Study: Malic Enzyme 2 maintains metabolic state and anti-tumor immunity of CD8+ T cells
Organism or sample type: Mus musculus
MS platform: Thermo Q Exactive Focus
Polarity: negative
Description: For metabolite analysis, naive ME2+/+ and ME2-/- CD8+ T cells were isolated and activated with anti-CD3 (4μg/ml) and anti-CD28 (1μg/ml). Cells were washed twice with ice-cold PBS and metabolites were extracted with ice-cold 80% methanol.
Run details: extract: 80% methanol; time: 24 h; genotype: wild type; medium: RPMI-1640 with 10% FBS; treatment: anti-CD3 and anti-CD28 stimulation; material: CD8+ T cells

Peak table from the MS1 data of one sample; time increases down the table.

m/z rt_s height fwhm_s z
381.488 407 4.0e5 200 -
146.967 407 2.0e5 180 -
918.511 407 1.3e5 13 -
499.657 408 7.9e5 169 -
837.509 408 6.9e5 122 -
766.005 408 5.5e5 95 -
731.336 408 3.7e5 58 -
607.661 408 2.4e5 73 -
545.491 408 2.1e5 78 -
891.258 408 1.7e5 85 -
770.000 408 1.7e5 75 -
836.345 408 1.5e5 61 -
851.258 409 2.4e5 40 -
110.917 409 2.0e5 176 -
413.981 409 1.4e5 180 -
877.760 410 3.5e5 52 -
625.328 410 1.6e5 9 -
426.989 411 4.9e5 161 -
835.345 411 4.8e5 140 -
428.320 411 4.6e5 140 -
445.323 411 4.0e5 85 -
836.758 411 2.1e5 15 -
703.502 411 1.5e5 14 -
909.344 411 1.4e5 15 -
89.970 412 1.8e6 232 -
355.985 412 1.2e6 203 -
354.987 412 1.1e6 206 -
357.982 412 7.4e5 203 -
353.988 412 4.9e5 190 -
839.506 412 4.4e5 113 1
481.324 412 3.3e5 132 -
501.654 412 2.7e5 61 -
748.337 412 2.7e5 23 -
252.974 412 2.3e5 198 -
695.669 412 2.0e5 29 -
892.754 412 1.8e5 78 -
439.484 412 1.6e5 81 -
303.980 413 8.9e5 229 -
168.067 413 3.7e5 26 -
837.755 413 2.8e5 45 -
698.663 413 2.5e5 20 -
841.004 413 2.4e5 122 -
608.992 413 1.4e5 10 -
197.974 414 2.0e6 231 -
836.676 414 7.3e5 163 3
834.014 414 3.4e5 16 -
127.944 414 2.7e5 202 -
728.672 414 2.4e5 69 -
980.681 414 2.0e5 69 -
483.321 414 2.0e5 54 -
356.984 415 1.3e6 216 -
462.990 415 1.3e6 207 -
498.992 415 9.0e5 169 -
838.674 415 7.2e5 158 -
836.510 415 6.4e5 56 -
784.339 415 5.9e5 160 -
839.339 415 5.7e5 123 -
768.003 415 4.3e5 90 -
605.664 415 3.9e5 75 -
834.679 415 3.2e5 62 -
434.492 415 2.8e5 140 -
549.998 415 2.6e5 32 -
408.656 415 2.5e5 141 -
661.996 415 1.3e5 23 -
463.989 415 7.5e5 201 -
878.260 415 3.6e5 77 2
876.762 415 3.2e5 30 2
641.665 415 3.0e5 122 -
519.988 415 2.4e5 164 -
731.004 415 2.3e5 28 -
642.996 415 2.0e5 49 -
840.246 415 1.9e5 35 -
276.480 415 1.5e5 79 -
730.503 415 1.5e5 8 -
746.340 415 1.4e5 58 -
488.494 416 5.4e5 165 -
408.988 416 4.9e5 197 -
872.012 416 3.8e5 133 -
893.009 416 2.9e5 81 -
865.009 416 2.4e5 39 -
496.329 416 2.3e5 73 -
904.262 416 2.1e5 64 2
326.488 416 1.8e5 115 -
486.496 416 1.6e5 18 -
501.975 416 1.5e5 12 -
836.260 417 1.5e5 8 -
838.507 418 6.4e5 114 -
305.977 418 4.0e5 207 -
213.018 418 3.0e5 56 -
624.663 418 2.6e5 14 -
876.262 418 2.4e5 30 -
479.327 418 2.3e5 36 -
799.344 418 1.7e5 50 -
585.999 418 1.5e5 150 -
405.993 418 1.3e5 34 -
301.983 419 1.1e6 226 -
840.005 419 8.0e5 154 -
785.670 419 4.2e5 135 -
589.327 419 2.9e5 6 -
463.656 419 2.3e5 32 -
